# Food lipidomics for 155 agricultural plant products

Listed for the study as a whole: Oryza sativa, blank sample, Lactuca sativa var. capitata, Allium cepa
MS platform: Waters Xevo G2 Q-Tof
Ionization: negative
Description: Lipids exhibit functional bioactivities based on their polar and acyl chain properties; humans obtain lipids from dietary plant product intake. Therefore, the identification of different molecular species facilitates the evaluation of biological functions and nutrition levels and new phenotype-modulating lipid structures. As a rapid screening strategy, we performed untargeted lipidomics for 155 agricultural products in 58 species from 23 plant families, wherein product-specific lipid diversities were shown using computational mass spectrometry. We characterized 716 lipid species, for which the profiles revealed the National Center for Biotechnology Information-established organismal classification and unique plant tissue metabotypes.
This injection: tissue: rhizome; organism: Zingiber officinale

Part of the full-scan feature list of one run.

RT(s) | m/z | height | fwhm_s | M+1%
764 | 219.844 | 6.9e2 | 2 | -
764 | 221.845 | 4.4e2 | 3 | -
764 | 669.454 | 3.6e2 | 2 | -
764 | 672.464 | 6.4e2 | 3 | -
765 | 696.473 | 3.9e2 | 3 | -
765 | 261.894 | 2.2e2 | 3 | -
765 | 187.864 | 1.6e2 | 3 | -
765 | 322.712 | 2.9e2 | 3 | -
765 | 144.883 | 3.5e2 | 4 | -
765 | 180.838 | 8.3e2 | 2 | -
765 | 699.495 | 1.8e2 | 2 | -
766 | 100.935 | 7.1e2 | 3 | -
766 | 672.475 | 6.0e2 | 3 | -
766 | 697.476 | 4.0e2 | 6 | -
766 | 320.715 | 6.2e2 | 2 | -
766 | 322.718 | 3.9e2 | 1 | -
766 | 324.712 | 3.1e2 | 2 | -
766 | 729.420 | 1.8e2 | 1 | -
767 | 142.881 | 3.0e2 | 1 | -
767 | 197.809 | 7.4e2 | 2 | -
767 | 672.464 | 6.1e2 | 2 | -
767 | 219.848 | 4.8e2 | 4 | -
767 | 162.891 | 1.7e2 | 3 | -
768 | 180.841 | 8.2e2 | 5 | -
768 | 100.931 | 5.3e2 | 5 | -
768 | 669.454 | 2.4e2 | 1 | -
768 | 146.939 | 2.0e2 | 2 | -
768 | 144.880 | 2.3e2 | 3 | -
769 | 143.866 | 2.2e2 | 1 | -
769 | 693.452 | 2.8e2 | 2 | -
770 | 322.712 | 5.5e2 | 4 | -
770 | 243.898 | 4.1e2 | 3 | -
771 | 673.470 | 3.4e2 | 3 | -
771 | 219.845 | 5.2e2 | 3 | -
771 | 670.440 | 1.9e2 | 2 | -
771 | 187.939 | 2.0e2 | 3 | -
772 | 162.840 | 2.6e2 | 5 | -
772 | 182.835 | 2.0e2 | 3 | -
772 | 673.487 | 3.1e2 | 2 | -
772 | 197.809 | 2.2e2 | 2 | -
773 | 261.894 | 3.7e2 | 2 | -
773 | 142.882 | 2.1e2 | 3 | -
773 | 158.975 | 3.8e2 | 5 | -
773 | 189.858 | 3.7e2 | 2 | -
773 | 221.844 | 3.4e2 | 4 | -
773 | 257.818 | 3.1e2 | 3 | -
774 | 109.040 | 5.9e2 | 1 | -
774 | 320.715 | 4.0e2 | 7 | -
774 | 160.838 | 3.9e2 | 2 | -
774 | 148.054 | 1.8e2 | 2 | -
774 | 255.826 | 2.6e2 | 1 | -
775 | 697.486 | 1.8e2 | 2 | -
776 | 695.474 | 5.8e2 | 3 | -
776 | 136.053 | 1.9e2 | 2 | -
776 | 696.466 | 5.2e2 | 1 | -
776 | 146.963 | 2.9e2 | 3 | -
776 | 672.472 | 5.7e2 | 2 | -
776 | 318.722 | 2.8e2 | 3 | -
777 | 144.879 | 4.1e2 | 2 | -
777 | 142.885 | 2.9e2 | 2 | -
777 | 673.462 | 2.2e2 | 2 | -
777 | 699.496 | 1.8e2 | 1 | -
778 | 144.883 | 2.9e2 | 2 | -
778 | 107.025 | 1.8e2 | 2 | -
779 | 146.964 | 4.6e2 | 2 | -
779 | 123.058 | 2.0e2 | 2 | -
779 | 322.712 | 5.0e2 | 5 | -
779 | 221.843 | 2.1e2 | 2 | -
779 | 187.860 | 1.8e2 | 4 | -
780 | 130.964 | 2.0e2 | 1 | -
780 | 324.713 | 1.9e2 | 2 | -
780 | 158.980 | 2.0e2 | 2 | -
780 | 144.880 | 1.8e2 | 3 | -
780 | 318.717 | 1.9e2 | 2 | -
780 | 693.441 | 1.8e2 | 2 | -
781 | 146.967 | 3.9e2 | 4 | -
781 | 673.474 | 1.9e2 | 2 | -
781 | 696.478 | 2.7e2 | 2 | -
782 | 130.963 | 1.6e2 | 2 | -
782 | 221.844 | 3.6e2 | 2 | -
782 | 148.055 | 1.7e2 | 2 | -
783 | 187.863 | 1.9e2 | 3 | -
783 | 144.880 | 2.4e2 | 2 | -
783 | 146.963 | 6.2e2 | 3 | -
784 | 106.041 | 2.2e2 | 2 | -
784 | 169.871 | 2.0e2 | 2 | -
784 | 130.967 | 1.7e2 | 2 | -
785 | 189.857 | 3.1e2 | 3 | -
785 | 100.929 | 2.6e2 | 2 | -
785 | 160.844 | 2.5e2 | 3 | -
785 | 142.882 | 2.0e2 | 3 | -
786 | 219.843 | 7.2e2 | 3 | -
786 | 164.834 | 2.9e2 | 2 | -
786 | 141.869 | 1.9e2 | 2 | -
786 | 320.716 | 3.7e2 | 9 | -
787 | 106.037 | 2.6e2 | 2 | -
787 | 100.934 | 1.7e2 | 4 | -
787 | 189.854 | 2.8e2 | 1 | -
788 | 322.720 | 4.4e2 | 3 | -
789 | 671.464 | 5.4e2 | 3 | 33
789 | 189.859 | 2.8e2 | 2 | -
789 | 123.053 | 4.0e2 | 1 | -
789 | 188.973 | 2.0e2 | 2 | -
789 | 696.472 | 1.7e2 | 2 | -
790 | 210.951 | 2.4e2 | 2 | -
790 | 669.459 | 2.7e2 | 2 | -
790 | 142.883 | 1.6e2 | 3 | -
790 | 106.042 | 2.8e2 | 1 | -
790 | 137.008 | 2.5e2 | 3 | -
791 | 109.042 | 4.4e2 | 4 | -
791 | 189.855 | 3.3e2 | 1 | -
791 | 221.843 | 3.9e2 | 6 | -
792 | 144.883 | 2.0e2 | 3 | -
792 | 136.051 | 1.7e2 | 5 | -
792 | 219.849 | 5.6e2 | 4 | -
792 | 187.861 | 2.9e2 | 10 | -
792 | 324.713 | 2.3e2 | 3 | -
793 | 109.039 | 5.4e2 | 5 | -
793 | 146.964 | 2.8e2 | 3 | -
793 | 141.870 | 1.7e2 | 2 | -
793 | 221.839 | 3.5e2 | 4 | -
793 | 141.864 | 2.9e2 | 2 | -
794 | 180.917 | 1.9e2 | 5 | -
794 | 174.952 | 2.8e2 | 3 | -
794 | 168.887 | 1.9e2 | 4 | -
794 | 132.867 | 3.2e2 | 1 | -
795 | 123.056 | 1.7e2 | 2 | -
796 | 182.917 | 3.2e2 | 1 | -
797 | 187.862 | 2.0e2 | 1 | -
797 | 144.883 | 1.7e2 | 2 | -
797 | 671.470 | 3.2e2 | 3 | -
798 | 320.713 | 3.3e2 | 5 | -
798 | 141.867 | 2.3e2 | 3 | -
798 | 182.922 | 1.6e2 | 3 | -
799 | 695.473 | 2.5e2 | 3 | -
799 | 197.809 | 1.8e2 | 4 | -
799 | 210.946 | 2.1e2 | 3 | -
799 | 180.922 | 4.7e2 | 2 | -
800 | 174.956 | 5.0e2 | 3 | -
800 | 160.842 | 2.7e2 | 3 | -
800 | 162.841 | 3.1e2 | 3 | -
801 | 324.718 | 1.7e2 | 1 | -
801 | 221.837 | 3.4e2 | 2 | -
801 | 195.809 | 2.3e2 | 2 | -
801 | 146.962 | 1.8e2 | 3 | -
802 | 322.712 | 2.6e2 | 2 | -
802 | 197.806 | 1.8e2 | 3 | -
802 | 144.885 | 1.7e2 | 3 | -
802 | 671.454 | 2.8e2 | 1 | -
802 | 182.929 | 2.7e2 | 2 | -
802 | 168.891 | 2.4e2 | 2 | -
803 | 134.864 | 5.8e2 | 4 | -
804 | 142.880 | 4.4e2 | 2 | -
804 | 672.460 | 2.3e2 | 2 | -
804 | 276.737 | 1.7e2 | 3 | -
805 | 132.868 | 3.9e2 | 8 | -
805 | 221.841 | 2.8e2 | 2 | -
805 | 121.042 | 1.8e2 | 3 | -
805 | 182.918 | 4.0e2 | 1 | -
805 | 125.871 | 1.7e2 | 2 | -
806 | 109.039 | 6.6e2 | 3 | -
806 | 243.899 | 2.3e2 | 2 | -
806 | 180.923 | 3.1e2 | 2 | -
806 | 671.467 | 2.6e2 | 5 | -
806 | 130.036 | 3.2e2 | 1 | -
806 | 174.959 | 1.7e2 | 2 | -
806 | 320.715 | 3.7e2 | 7 | -
807 | 197.805 | 3.2e2 | 2 | -
807 | 144.878 | 3.1e2 | 2 | -
807 | 146.965 | 3.1e2 | 3 | -
807 | 187.861 | 3.0e2 | 7 | -
808 | 180.839 | 7.4e2 | 10 | -
808 | 134.035 | 3.0e2 | 2 | -
808 | 278.741 | 2.2e2 | 2 | -
809 | 141.866 | 2.2e2 | 6 | -
809 | 107.023 | 2.1e2 | 3 | -
809 | 219.840 | 3.9e2 | 2 | -
809 | 221.841 | 3.1e2 | 6 | -
809 | 189.861 | 2.2e2 | 2 | -
810 | 278.736 | 2.5e2 | 2 | -
810 | 144.882 | 2.2e2 | 1 | -
810 | 162.836 | 2.5e2 | 4 | -
810 | 671.459 | 2.4e2 | 3 | -
811 | 210.953 | 2.8e2 | 1 | -
811 | 197.805 | 2.8e2 | 4 | -
811 | 182.921 | 2.6e2 | 4 | -
811 | 180.924 | 4.7e2 | 4 | -
811 | 695.457 | 2.2e2 | 1 | -
812 | 187.860 | 3.5e2 | 2 | -
812 | 109.039 | 4.6e2 | 3 | -
813 | 322.714 | 3.6e2 | 1 | -
813 | 219.843 | 3.2e2 | 2 | -
813 | 195.810 | 2.0e2 | 3 | -
813 | 320.712 | 4.2e2 | 2 | -
813 | 178.975 | 2.5e2 | 4 | -
814 | 132.864 | 4.0e2 | 2 | -
814 | 106.041 | 2.1e2 | 3 | -
814 | 100.932 | 1.8e2 | 2 | -
814 | 107.021 | 2.3e2 | 1 | -
814 | 182.918 | 2.0e2 | 4 | -
815 | 210.950 | 3.5e2 | 2 | -
815 | 141.870 | 3.1e2 | 3 | -
815 | 136.048 | 3.4e2 | 2 | -
815 | 144.879 | 1.9e2 | 3 | -
815 | 276.736 | 1.7e2 | 2 | -
816 | 322.713 | 4.4e2 | 3 | -
817 | 255.821 | 1.6e2 | 4 | -
817 | 180.922 | 3.5e2 | 1 | -
817 | 144.883 | 2.4e2 | 2 | -
817 | 261.893 | 5.8e2 | 1 | -
817 | 144.879 | 2.0e2 | 4 | -
817 | 109.039 | 6.7e2 | 3 | -
817 | 134.864 | 6.6e2 | 2 | -
818 | 324.706 | 5.3e2 | 3 | -
818 | 221.841 | 3.0e2 | 4 | -
818 | 144.017 | 1.6e2 | 2 | -
818 | 107.025 | 1.9e2 | 5 | -
819 | 100.934 | 1.9e2 | 2 | -
819 | 132.867 | 5.6e2 | 2 | -
819 | 182.923 | 4.9e2 | 2 | -
819 | 162.839 | 2.0e2 | 2 | -
819 | 146.963 | 2.0e2 | 2 | -
820 | 121.037 | 2.2e2 | 2 | -
820 | 295.045 | 2.0e2 | 5 | -
820 | 341.048 | 1.7e2 | 2 | -
821 | 197.809 | 3.5e2 | 2 | -
821 | 671.464 | 3.3e2 | 3 | -
821 | 109.037 | 3.2e2 | 3 | -
821 | 187.862 | 3.0e2 | 3 | -
821 | 136.858 | 3.0e2 | 3 | -
821 | 168.886 | 1.9e2 | 2 | -
821 | 134.860 | 6.4e2 | 2 | -
821 | 322.714 | 3.9e2 | 4 | -
821 | 695.472 | 2.4e2 | 2 | -
821 | 160.840 | 2.2e2 | 3 | -
821 | 180.839 | 8.4e2 | 10 | -
821 | 144.882 | 2.8e2 | 2 | -
822 | 178.977 | 2.3e2 | 3 | -
822 | 180.925 | 3.1e2 | 3 | -
823 | 278.736 | 3.0e2 | 1 | -
823 | 144.877 | 2.3e2 | 3 | -
823 | 168.888 | 2.0e2 | 2 | -
823 | 137.005 | 2.2e2 | 2 | -
824 | 159.886 | 1.9e2 | 2 | -
824 | 182.918 | 5.3e2 | 1 | -
824 | 210.949 | 4.9e2 | 2 | -
825 | 158.971 | 1.9e2 | 2 | -
825 | 160.840 | 1.6e2 | 2 | -
825 | 252.996 | 1.6e2 | 2 | -
825 | 141.871 | 2.1e2 | 2 | -
825 | 187.859 | 2.0e2 | 4 | -
826 | 109.039 | 4.8e2 | 2 | -
826 | 195.808 | 3.4e2 | 1 | -
826 | 178.974 | 2.0e2 | 3 | -
826 | 221.837 | 3.1e2 | 3 | -
826 | 148.049 | 2.5e2 | 1 | -
827 | 320.717 | 2.9e2 | 1 | -
827 | 210.952 | 2.6e2 | 3 | -
827 | 257.821 | 1.8e2 | 4 | -
828 | 174.957 | 1.8e2 | 2 | -
828 | 144.878 | 2.2e2 | 2 | -
828 | 141.866 | 2.5e2 | 1 | -
829 | 214.884 | 2.0e2 | 3 | -
829 | 178.977 | 1.7e2 | 3 | -
829 | 320.716 | 2.8e2 | 1 | -
829 | 134.037 | 1.9e2 | 4 | -
829 | 221.841 | 3.9e2 | 2 | -
830 | 137.009 | 2.1e2 | 2 | -
831 | 182.919 | 3.4e2 | 2 | -
831 | 303.941 | 3.1e2 | 2 | -
831 | 257.821 | 3.2e2 | 2 | -
831 | 671.465 | 2.7e2 | 3 | -
832 | 322.719 | 2.9e2 | 3 | -
832 | 195.812 | 2.6e2 | 3 | -
832 | 142.880 | 3.1e2 | 3 | -
832 | 119.023 | 2.8e2 | 1 | -
832 | 136.859 | 2.3e2 | 2 | -
832 | 132.863 | 1.8e2 | 2 | -
832 | 142.885 | 3.7e2 | 2 | -
832 | 121.037 | 2.6e2 | 2 | -
832 | 180.839 | 6.9e2 | 16 | -
833 | 109.041 | 4.6e2 | 3 | -
833 | 187.860 | 2.6e2 | 7 | -
834 | 221.843 | 5.2e2 | 4 | -
834 | 320.714 | 2.6e2 | 3 | -
834 | 160.841 | 2.4e2 | 3 | -
834 | 134.866 | 4.5e2 | 3 | -
834 | 206.970 | 1.8e2 | 1 | -
834 | 178.980 | 1.6e2 | 3 | -
835 | 219.841 | 5.3e2 | 2 | -
835 | 137.006 | 2.0e2 | 3 | -
835 | 134.861 | 4.9e2 | 2 | -
835 | 100.934 | 2.3e2 | 6 | -
836 | 132.868 | 3.8e2 | 4 | -
836 | 189.858 | 2.1e2 | 3 | -
837 | 197.808 | 3.1e2 | 3 | -
837 | 322.717 | 2.3e2 | 2 | -
837 | 180.925 | 2.3e2 | 4 | -
837 | 187.863 | 1.7e2 | 2 | -
837 | 182.924 | 2.5e2 | 2 | -
837 | 142.886 | 1.9e2 | 2 | -
837 | 278.742 | 2.6e2 | 3 | -
838 | 322.711 | 3.7e2 | 2 | -
839 | 144.880 | 1.9e2 | 2 | -
839 | 195.811 | 2.6e2 | 2 | -
839 | 320.714 | 2.4e2 | 3 | -
839 | 299.001 | 1.8e2 | 3 | -
839 | 148.050 | 2.8e2 | 3 | -
840 | 257.817 | 1.7e2 | 2 | -
840 | 243.901 | 2.2e2 | 1 | -
840 | 255.822 | 2.0e2 | 2 | -
840 | 180.923 | 3.2e2 | 3 | -
840 | 210.953 | 2.9e2 | 1 | -
840 | 137.005 | 1.7e2 | 3 | -
841 | 221.840 | 4.7e2 | 2 | -
841 | 100.932 | 1.6e2 | 1 | -
841 | 197.806 | 2.6e2 | 4 | -
841 | 136.048 | 2.0e2 | 1 | -
841 | 276.743 | 3.3e2 | 2 | -
842 | 221.846 | 3.2e2 | 4 | -
842 | 107.025 | 2.2e2 | 3 | -
842 | 132.864 | 5.2e2 | 4 | -
843 | 116.021 | 6.9e2 | 2 | -
843 | 320.716 | 3.5e2 | 3 | -
843 | 195.810 | 2.2e2 | 2 | -
843 | 178.974 | 2.4e2 | 2 | -
843 | 125.873 | 2.0e2 | 2 | -
843 | 197.809 | 7.8e2 | 1 | -
843 | 322.715 | 5.1e2 | 2 | -
843 | 141.868 | 1.6e2 | 1 | -
844 | 210.950 | 5.9e2 | 2 | -
844 | 219.846 | 7.2e2 | 2 | -
845 | 136.052 | 2.3e2 | 3 | -
845 | 189.860 | 2.3e2 | 2 | -
845 | 303.942 | 2.0e2 | 3 | -
846 | 324.711 | 3.8e2 | 2 | -
846 | 195.809 | 1.9e2 | 2 | -
846 | 100.930 | 1.6e2 | 1 | -
847 | 178.979 | 3.0e2 | 3 | -
847 | 341.046 | 1.7e2 | 3 | -
847 | 160.840 | 1.9e2 | 2 | -
847 | 219.843 | 4.6e2 | 2 | -
847 | 257.817 | 2.2e2 | 2 | -
848 | 168.888 | 3.0e2 | 2 | -
848 | 221.843 | 4.8e2 | 6 | -
848 | 125.872 | 3.6e2 | 2 | -
848 | 148.052 | 2.3e2 | 1 | -
848 | 134.036 | 1.7e2 | 3 | -
848 | 219.848 | 4.9e2 | 3 | -
848 | 160.840 | 2.3e2 | 1 | -
849 | 195.809 | 2.6e2 | 2 | -
849 | 130.038 | 1.7e2 | 2 | -
849 | 180.924 | 3.6e2 | 3 | -
850 | 141.866 | 5.1e2 | 2 | -
850 | 197.808 | 3.8e2 | 2 | -
850 | 180.921 | 1.8e2 | 3 | -
850 | 320.714 | 3.9e2 | 5 | -
850 | 136.857 | 2.2e2 | 2 | -
851 | 109.038 | 6.4e2 | 2 | -
851 | 219.844 | 7.1e2 | 3 | -
851 | 276.740 | 2.9e2 | 2 | -
851 | 168.883 | 2.5e2 | 2 | -
851 | 182.920 | 2.1e2 | 1 | -
853 | 221.843 | 5.5e2 | 3 | -
853 | 322.716 | 6.6e2 | 2 | -
853 | 182.923 | 2.6e2 | 2 | -
853 | 121.042 | 2.0e2 | 2 | -
853 | 141.869 | 1.9e2 | 4 | -
853 | 100.934 | 1.7e2 | 1 | -
854 | 180.839 | 7.8e2 | 8 | -
854 | 187.858 | 4.1e2 | 1 | -
854 | 107.023 | 2.0e2 | 1 | -
854 | 162.843 | 1.6e2 | 4 | -
854 | 109.041 | 7.2e2 | 1 | -
854 | 341.045 | 3.6e2 | 2 | -
854 | 180.922 | 2.0e2 | 4 | -
855 | 142.877 | 3.8e2 | 2 | -
855 | 148.046 | 2.2e2 | 5 | -
855 | 695.455 | 2.0e2 | 2 | -
855 | 144.884 | 1.9e2 | 1 | -
855 | 187.863 | 2.2e2 | 2 | -
856 | 132.865 | 3.8e2 | 1 | -
856 | 210.948 | 3.1e2 | 2 | -
856 | 180.918 | 2.0e2 | 2 | -
856 | 221.839 | 4.5e2 | 3 | -
857 | 134.991 | 2.3e2 | 2 | -
857 | 182.918 | 3.0e2 | 1 | -
857 | 107.020 | 3.3e2 | 1 | -
857 | 210.946 | 2.6e2 | 2 | -
858 | 253.002 | 2.0e2 | 2 | -
858 | 221.843 | 4.3e2 | 1 | -
858 | 197.808 | 4.3e2 | 4 | -
858 | 219.844 | 6.3e2 | 6 | -
858 | 134.862 | 3.5e2 | 2 | -
858 | 132.866 | 3.0e2 | 2 | -
859 | 243.898 | 3.2e2 | 1 | -
859 | 322.721 | 6.2e2 | 2 | -
859 | 168.889 | 1.6e2 | 3 | -
859 | 134.867 | 7.6e2 | 3 | -
859 | 187.864 | 1.6e2 | 3 | -
